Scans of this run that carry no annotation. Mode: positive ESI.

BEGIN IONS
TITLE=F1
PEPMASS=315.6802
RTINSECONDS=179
86.0990 340
107.0704 596
124.9986 430
129.0990 382
177.1080 375
209.0720 298
210.1189 264
221.1311 507
223.1001 264
229.1445 798
237.0718 999
250.1835 403
269.0605 340
270.2070 493
271.2094 514
296.1721 562
308.1713 590
314.1541 805
END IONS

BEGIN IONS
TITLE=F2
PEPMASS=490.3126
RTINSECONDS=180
103.0720 203
133.0816 333
141.0993 159
143.0806 195
163.0967 193
191.0510 151
195.1041 142
197.1307 149
221.1212 153
236.0726 226
239.1464 176
304.9575 147
349.1706 180
382.1581 157
393.2524 180
398.2343 243
400.1704 163
410.1032 155
411.6798 224
423.0735 189
449.7347 180
450.2602 247
473.2884 172
475.2965 155
487.2631 159
488.3026 153
488.3351 170
490.3163 999
END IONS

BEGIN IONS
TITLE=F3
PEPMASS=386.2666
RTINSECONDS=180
102.0656 120
103.0358 129
130.0833 145
133.0878 139
147.0968 142
148.1108 128
177.1139 119
185.1296 117
191.1284 254
195.0752 114
205.0869 123
209.1354 134
210.1211 111
210.1830 114
249.1712 115
292.1779 203
322.1796 185
332.7090 129
336.1655 180
338.1729 123
356.1555 112
358.7066 148
366.1273 126
369.1324 126
369.2448 999
370.1811 159
370.2494 497
384.2130 140
END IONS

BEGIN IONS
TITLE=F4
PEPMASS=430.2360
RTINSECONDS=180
113.0616 205
115.0399 132
120.0819 118
123.1171 128
129.1047 123
144.0754 173
166.0829 182
169.0739 173
186.1473 152
213.1042 155
216.1209 321
303.1018 132
323.0267 153
324.0219 146
373.1514 189
373.2058 241
381.1919 157
381.7265 152
382.7356 121
384.1752 161
384.2034 376
385.2044 180
392.2197 139
411.2226 134
414.2420 164
423.1980 128
428.2852 157
430.2406 999
END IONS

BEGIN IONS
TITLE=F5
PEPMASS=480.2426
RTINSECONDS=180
151.0957 827
174.0714 965
213.1646 827
221.1194 612
236.1167 560
239.1009 431
242.1486 422
245.1356 646
249.1600 482
256.1659 724
270.1669 568
315.1602 801
318.1348 612
329.1302 500
330.1230 457
339.7144 663
341.1767 999
347.1898 681
376.1856 698
381.0685 551
390.2466 672
418.2999 414
419.2307 758
425.1647 852
438.2200 370
466.2517 525
478.2178 508
478.2771 887
END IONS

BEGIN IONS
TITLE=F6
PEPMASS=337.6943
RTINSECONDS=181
87.0574 115
89.0583 646
122.0668 161
133.0839 917
134.0901 172
144.0720 167
166.0901 496
174.1056 136
177.1104 304
178.1073 147
187.1132 135
188.1052 421
210.1130 160
218.1010 182
232.1293 436
233.0696 114
233.1252 152
251.0897 115
254.1426 164
266.1766 124
277.1506 222
284.1354 131
301.0975 118
315.1534 121
318.1955 135
318.7012 126
329.1866 999
329.6761 192
END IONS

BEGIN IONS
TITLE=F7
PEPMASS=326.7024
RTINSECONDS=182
87.0429 178
89.0574 999
109.0976 199
133.0850 896
134.0925 190
151.0966 130
157.9852 159
177.1181 149
177.8297 25
178.9392 87
183.0731 116
191.0657 116
196.1292 147
214.1186 228
221.1383 341
222.1593 157
265.1687 145
267.2684 81
269.1369 182
271.1345 43
272.1320 66
281.1239 172
291.1783 132
318.1916 134
319.1904 68
325.0928 130
325.1580 120
END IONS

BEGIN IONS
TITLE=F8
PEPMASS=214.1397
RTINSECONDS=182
118.0836 58
131.9319 219
154.1196 999
155.1305 214
160.0510 30
170.1533 249
195.1448 40
196.1317 130
END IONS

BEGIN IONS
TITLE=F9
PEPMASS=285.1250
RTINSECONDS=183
109.0982 739
147.1132 973
226.1021 752
227.0982 999
END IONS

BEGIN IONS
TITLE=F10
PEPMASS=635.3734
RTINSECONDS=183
86.0961 107
89.0560 99
126.0562 144
131.0704 102
133.0855 430
158.0977 102
177.1096 197
191.0882 99
200.1037 114
221.1323 156
229.1228 111
249.1403 124
250.1637 228
327.1944 117
338.2128 158
382.2363 158
385.2371 107
397.2438 107
426.2665 271
536.1930 127
539.1091 102
559.6055 108
617.3734 100
618.7747 101
619.3737 158
633.3200 146
633.8138 114
635.3804 999
END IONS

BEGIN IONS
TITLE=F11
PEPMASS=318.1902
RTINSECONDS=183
89.0576 699
124.0745 188
127.1127 225
133.0856 999
135.0781 146
147.0611 105
156.0987 155
170.9081 66
177.1109 559
181.0853 186
193.0461 109
221.0121 151
221.1348 164
224.1635 153
225.0208 155
226.0897 199
235.1298 101
265.1626 122
268.1585 59
273.0489 59
279.2249 105
283.0558 52
299.1588 201
300.1176 111
301.2253 146
END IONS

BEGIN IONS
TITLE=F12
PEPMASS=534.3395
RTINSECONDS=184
89.0617 108
93.0694 106
133.0858 189
147.0996 361
173.0990 121
266.1638 109
294.1742 122
309.2023 120
315.1288 116
330.1328 121
397.2396 103
398.2368 118
428.7317 102
437.2307 104
437.8059 152
439.7683 118
440.2625 128
445.0189 128
445.7950 164
448.2641 161
473.9814 117
488.3258 141
490.1010 154
499.2448 102
517.3253 999
518.3295 137
525.2480 124
532.3645 116
END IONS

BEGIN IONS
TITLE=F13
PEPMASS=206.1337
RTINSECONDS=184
188.0650 105
188.1132 76
189.1421 83
206.1377 999
END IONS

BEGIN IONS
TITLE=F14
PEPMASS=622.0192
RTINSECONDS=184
133.0876 999
145.0605 598
159.1045 861
166.0067 832
171.0833 693
187.0680 620
224.9631 810
228.9172 598
265.9421 605
290.9265 598
336.9695 832
340.1650 919
355.2024 722
367.0831 620
393.1570 715
400.9705 576
416.0470 635
477.9938 861
504.2759 576
540.0045 715
547.2307 598
554.5144 781
558.0157 766
573.7659 584
602.3705 605
604.4721 795
605.3672 613
610.8027 627
END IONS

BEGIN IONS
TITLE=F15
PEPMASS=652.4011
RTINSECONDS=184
103.0406 181
133.0840 212
159.0740 250
163.0983 204
172.0699 189
177.1109 212
220.1285 209
221.1392 178
263.1609 168
270.1002 168
277.0387 219
281.0985 168
323.1787 222
327.2011 186
359.2022 191
361.9702 163
403.1022 163
439.2320 186
480.9632 163
490.1852 168
605.8475 224
617.3033 166
633.3243 204
644.9916 204
650.3087 242
650.4132 247
650.7294 209
652.4106 999
END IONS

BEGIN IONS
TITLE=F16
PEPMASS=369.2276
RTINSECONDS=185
89.0588 320
102.0879 191
112.0740 182
122.0836 186
133.0836 543
159.1211 196
177.0851 163
177.1143 387
179.0727 161
180.0358 147
187.1078 210
192.1154 147
202.1319 207
221.1333 368
247.1578 221
262.1679 198
275.1181 152
291.1270 173
307.1671 157
325.0413 191
327.0528 214
335.1934 154
349.1946 265
350.2120 529
354.1941 269
367.1809 999
367.6650 145
367.6930 297
END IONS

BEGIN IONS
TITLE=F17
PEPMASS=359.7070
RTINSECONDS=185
87.0406 91
89.0584 999
104.0553 93
133.0846 570
134.0908 80
166.0866 305
168.1050 76
175.0899 97
177.1126 381
188.0990 205
210.1102 238
211.1197 95
219.1068 86
221.1381 214
227.1707 204
230.1591 73
232.1210 158
261.1184 84
271.1322 94
307.1790 87
329.1829 144
337.1675 90
340.2112 162
340.7023 216
348.7177 114
349.2288 76
351.2000 429
351.6978 230
END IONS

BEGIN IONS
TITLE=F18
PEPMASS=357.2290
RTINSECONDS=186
89.0585 760
102.0701 142
130.0835 215
133.0843 999
145.0769 167
161.0675 158
166.0867 180
175.0950 117
177.1100 859
199.1761 164
221.1310 286
221.1514 210
224.1193 125
227.1820 142
243.1549 180
259.0443 120
261.1860 116
297.1558 135
309.1975 129
321.2311 119
327.1948 170
340.2106 712
340.7155 119
341.2223 154
348.7224 215
349.2225 126
351.2062 416
355.1719 170
END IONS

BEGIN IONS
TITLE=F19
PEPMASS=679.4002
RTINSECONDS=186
89.0559 275
103.0708 344
120.0769 281
133.0850 658
165.0905 238
175.0986 255
177.1131 999
205.1196 496
206.0970 281
236.0991 440
245.1381 331
265.1637 453
270.1250 327
280.1030 298
309.1950 301
322.1034 248
336.1911 407
444.2755 251
471.1880 271
515.1748 255
515.3377 245
547.3376 248
578.6250 331
589.2346 248
596.3187 271
637.6603 271
663.3801 410
676.7748 327
END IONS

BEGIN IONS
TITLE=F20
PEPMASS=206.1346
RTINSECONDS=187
76.0734 151
102.0523 51
125.0920 74
159.0926 92
170.1164 216
172.1016 69
188.1208 131
189.1109 283
190.1123 84
206.1354 999
END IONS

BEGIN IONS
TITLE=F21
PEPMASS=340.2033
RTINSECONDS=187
80.0533 270
89.0566 184
124.0741 241
131.9286 110
133.0850 999
143.0643 186
147.1161 131
150.0468 176
153.0881 208
155.1015 223
161.1172 147
162.1984 129
177.1107 595
185.1178 147
211.1069 170
222.1381 112
259.1278 180
260.8919 133
277.1216 104
281.1965 163
301.0252 245
303.1556 270
307.1221 157
318.1906 170
321.1850 235
323.0750 139
323.8318 114
338.1105 133
END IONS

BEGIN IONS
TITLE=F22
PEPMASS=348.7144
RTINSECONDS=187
89.0554 607
103.0412 910
131.0696 330
133.0875 999
167.1159 285
169.0813 268
175.0816 428
177.1141 736
188.1219 709
189.0984 232
189.1310 357
190.1203 388
195.1246 361
206.1446 540
209.0520 321
223.1583 268
237.1368 232
240.3047 178
242.1386 290
286.1883 459
287.1206 384
287.1955 629
295.1880 357
304.1956 682
314.1826 388
330.0592 272
339.1633 308
347.2055 517
END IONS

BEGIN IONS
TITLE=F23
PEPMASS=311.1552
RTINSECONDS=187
83.0448 38
121.0396 189
127.1538 253
143.1033 175
197.1226 191
199.0838 164
202.1301 180
213.1456 59
221.1104 242
226.9802 129
267.0607 232
283.0128 210
287.1018 205
293.1490 999
309.1851 312
311.1572 845
END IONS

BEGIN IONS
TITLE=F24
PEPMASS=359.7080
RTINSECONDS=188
81.0663 121
85.0657 123
133.0773 139
133.0892 100
149.0176 115
166.0904 121
171.0800 130
178.1171 135
179.0857 139
193.0473 999
193.0928 164
194.0443 157
199.1762 166
209.0907 102
216.1058 136
227.1887 187
237.0739 307
240.1611 105
244.1274 103
254.1381 225
259.1302 141
276.1801 100
297.1671 113
305.1572 154
340.1711 121
340.2091 135
342.1865 226
358.0992 141
END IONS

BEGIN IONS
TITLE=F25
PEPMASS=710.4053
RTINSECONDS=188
89.0617 81
103.0393 215
129.0991 80
133.0849 301
235.1175 73
239.1575 72
246.1044 91
284.0103 72
294.1988 76
309.1835 87
373.0450 72
393.1796 78
415.1600 78
428.1542 96
519.1133 72
524.8862 72
593.2636 85
675.3254 78
682.2920 91
684.6035 123
693.3839 186
694.3726 113
703.8170 110
707.6542 93
708.2842 105
708.4561 83
708.8727 87
710.4120 999
END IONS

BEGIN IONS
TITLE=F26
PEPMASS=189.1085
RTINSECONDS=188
97.0998 140
99.0797 24
107.0844 53
108.0853 34
125.0944 414
126.0959 32
135.0823 37
143.1025 35
153.0896 35
171.1009 916
172.1045 85
189.1109 999
END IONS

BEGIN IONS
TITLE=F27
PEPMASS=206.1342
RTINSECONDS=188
97.0994 44
102.0555 67
107.0831 39
125.0923 220
152.1081 74
165.0694 35
171.0760 51
171.1000 452
171.8768 19
173.1075 44
188.1179 45
189.1105 926
189.8288 21
190.1130 135
191.1131 50
206.1366 999
END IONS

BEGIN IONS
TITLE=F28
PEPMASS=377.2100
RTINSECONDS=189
83.0487 60
89.0575 189
97.0971 51
125.0951 102
133.0888 119
143.1061 72
153.1169 63
165.0137 73
171.1010 644
177.1087 242
178.1107 69
187.0786 50
189.1120 999
190.1131 187
199.1223 69
221.1380 165
223.1017 66
231.1716 51
243.1503 61
247.1378 110
268.0933 49
303.1757 95
309.1867 54
347.8187 57
362.2231 411
362.7216 154
375.1873 82
375.2259 61
END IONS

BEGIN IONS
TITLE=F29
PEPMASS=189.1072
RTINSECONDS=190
101.0914 232
125.0950 218
126.9625 285
131.9615 207
171.1022 999
189.1095 999
END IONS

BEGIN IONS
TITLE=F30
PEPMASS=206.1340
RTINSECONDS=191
102.0532 97
170.1168 49
188.1242 219
206.1356 999
END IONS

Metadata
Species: Homo sapiens
Acquired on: maXis
Preparation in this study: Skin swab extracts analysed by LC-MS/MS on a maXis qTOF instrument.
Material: skin swab extract
Title: skin swabs
Keywords: skin swabs, lesions
